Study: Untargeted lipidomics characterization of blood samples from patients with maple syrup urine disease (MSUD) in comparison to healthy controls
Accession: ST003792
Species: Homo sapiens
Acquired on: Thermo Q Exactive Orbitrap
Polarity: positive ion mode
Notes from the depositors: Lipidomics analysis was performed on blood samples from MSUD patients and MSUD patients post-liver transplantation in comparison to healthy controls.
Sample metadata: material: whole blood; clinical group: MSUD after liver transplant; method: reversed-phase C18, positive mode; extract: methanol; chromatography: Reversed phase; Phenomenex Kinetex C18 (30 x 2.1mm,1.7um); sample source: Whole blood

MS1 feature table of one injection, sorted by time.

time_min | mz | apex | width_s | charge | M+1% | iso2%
2.09 | 524.4518 | 7.9e4 | 8 | - | - | -
2.09 | 857.6341 | 6.1e4 | 19 | - | - | -
2.09 | 784.5111 | 5.7e4 | 24 | - | - | -
2.09 | 480.4255 | 5.4e4 | 6 | - | - | -
2.09 | 894.5434 | 5.3e4 | 8 | - | - | -
2.09 | 839.5242 | 4.8e4 | 19 | - | - | -
2.09 | 577.4827 | 4.4e4 | 5 | - | - | -
2.09 | 327.0778 | 3.9e4 | 75 | - | - | -
2.09 | 229.1435 | 3.8e4 | 58 | - | - | -
2.09 | 261.1805 | 3.8e4 | 92 | - | - | -
2.11 | 870.5483 | 2.9e5 | 10 | 1 | 47 | -
2.11 | 744.5163 | 2.0e5 | 8 | - | - | -
2.11 | 815.6234 | 2.0e5 | 8 | 1 | 52 | -
2.11 | 715.4900 | 1.8e5 | 4 | 1 | 54 | -
2.11 | 671.4642 | 1.6e5 | 5 | - | - | -
2.11 | 340.3933 | 1.3e5 | 8 | - | - | -
2.11 | 808.5101 | 8.2e4 | 13 | 1 | 64 | -
2.11 | 760.5110 | 8.2e4 | 23 | - | - | -
2.11 | 936.5815 | 7.6e4 | 8 | - | - | -
2.11 | 561.4876 | 3.8e4 | 10 | - | - | -
2.11 | 138.1277 | 3.6e4 | 19 | - | - | -
2.11 | 205.0860 | 3.3e4 | 74 | - | - | -
2.13 | 506.4410 | 3.4e5 | 8 | 1 | 35 | -
2.13 | 846.5895 | 3.0e5 | 11 | 1 | 68 | -
2.13 | 409.1827 | 1.3e5 | 6 | - | - | -
2.13 | 688.4596 | 9.3e4 | 5 | - | - | -
2.13 | 884.5983 | 8.7e4 | 15 | - | - | -
2.13 | 634.4433 | 7.0e4 | 9 | - | - | -
2.13 | 377.2681 | 6.5e4 | 6 | - | - | -
2.13 | 861.6646 | 5.3e4 | 27 | - | - | -
2.13 | 685.2030 | 4.4e4 | 124 | - | - | -
2.13 | 213.1595 | 3.9e4 | 14 | - | - | -
2.15 | 745.5842 | 2.7e5 | 5 | - | - | -
2.15 | 882.5821 | 2.1e5 | 10 | 1 | 34 | -
2.15 | 459.3940 | 1.8e5 | 4 | - | - | -
2.15 | 880.5671 | 1.5e5 | 15 | 1 | 58 | -
2.15 | 690.4699 | 1.4e5 | 8 | - | - | -
2.15 | 854.5183 | 1.1e5 | 6 | - | - | -
2.15 | 310.3099 | 1.1e5 | 5 | - | - | -
2.15 | 838.5195 | 1.0e5 | 21 | - | - | -
2.15 | 149.0597 | 4.3e4 | 78 | - | - | -
2.15 | 740.4869 | 3.8e4 | 15 | - | - | -
2.15 | 759.2220 | 3.8e4 | 15 | - | - | -
2.15 | 153.0910 | 3.7e4 | 80 | - | - | -
2.15 | 263.1339 | 3.5e4 | 102 | - | - | -
2.15 | 408.3679 | 3.5e4 | 10 | - | - | -
2.15 | 152.1433 | 3.4e4 | 12 | - | - | -
2.15 | 269.2110 | 3.3e4 | 115 | - | - | -
2.15 | 283.2014 | 2.9e4 | 17 | - | - | -
2.18 | 1016.5096 | 2.9e5 | 5 | 1 | 88 | -
2.18 | 743.5689 | 2.7e5 | 9 | 1 | 49 | -
2.18 | 836.5405 | 2.7e5 | 14 | 1 | 51 | -
2.18 | 462.4147 | 2.6e5 | 8 | 1 | 37 | -
2.18 | 536.3706 | 1.5e5 | 5 | - | - | -
2.18 | 872.6092 | 1.2e5 | 10 | 1 | 60 | -
2.18 | 829.6418 | 8.0e4 | 6 | - | - | -
2.18 | 467.3707 | 7.3e4 | 6 | - | - | -
2.18 | 813.6077 | 6.9e4 | 6 | - | - | -
2.18 | 163.0753 | 4.8e4 | 110 | - | - | -
2.18 | 918.6515 | 4.3e4 | 5 | - | - | -
2.18 | 239.1278 | 3.5e4 | 58 | - | - | -
2.20 | 770.5316 | 2.7e5 | 10 | 1 | 51 | -
2.20 | 746.4954 | 2.6e5 | 10 | 1 | 43 | -
2.20 | 418.3884 | 1.6e5 | 8 | 1 | 23 | -
2.20 | 684.5377 | 1.2e5 | 6 | - | - | -
2.20 | 850.5201 | 1.2e5 | 8 | 1 | 54 | -
2.20 | 803.5605 | 9.7e4 | 12 | - | - | -
2.20 | 714.4713 | 4.8e4 | 11 | - | - | -
2.20 | 713.4728 | 4.5e4 | 5 | - | - | -
2.22 | 575.5030 | 9.3e4 | 8 | - | - | -
2.22 | 648.4593 | 8.9e4 | 5 | - | - | -
2.22 | 269.1856 | 7.9e4 | 83 | - | - | -
2.22 | 399.3465 | 6.9e4 | 6 | - | - | -
2.22 | 901.5402 | 6.9e4 | 11 | - | - | -
2.22 | 690.5049 | 6.7e4 | 6 | - | - | -
2.22 | 673.4794 | 5.5e4 | 5 | - | - | -
2.22 | 916.6354 | 4.5e4 | 13 | - | - | -
2.22 | 761.5146 | 3.3e4 | 9 | - | - | -
2.24 | 689.4739 | 2.5e5 | 8 | - | - | -
2.24 | 802.5208 | 1.9e5 | 6 | - | - | -
2.24 | 824.5411 | 1.6e5 | 19 | 1 | 45 | -
2.24 | 273.1671 | 1.4e5 | 119 | - | - | -
2.24 | 958.5388 | 7.1e4 | 5 | - | - | -
2.24 | 982.5400 | 7.0e4 | 5 | - | - | -
2.24 | 423.3447 | 6.9e4 | 6 | - | - | -
2.24 | 213.1486 | 3.8e4 | 111 | - | - | -
2.24 | 146.0810 | 3.3e4 | 14 | - | - | -
2.24 | 202.1800 | 2.9e4 | 22 | - | - | -
2.26 | 819.5171 | 2.9e5 | 4 | 1 | 56 | -
2.26 | 826.5566 | 2.2e5 | 19 | 1 | 49 | -
2.26 | 454.2925 | 2.1e5 | 5 | - | - | -
2.26 | 251.1276 | 2.1e5 | 6 | - | - | -
2.26 | 157.1699 | 2.0e5 | 75 | - | - | -
2.26 | 384.3341 | 1.8e5 | 5 | - | - | -
2.26 | 476.3733 | 1.8e5 | 5 | - | - | -
2.26 | 865.6399 | 1.6e5 | 6 | 1 | 39 | -
2.26 | 822.5240 | 1.2e5 | 18 | 1 | 41 | -
2.26 | 261.1483 | 1.1e5 | 5 | - | - | -
2.26 | 520.4358 | 1.0e5 | 5 | - | - | -
2.26 | 139.0389 | 1.0e5 | 5 | - | - | -
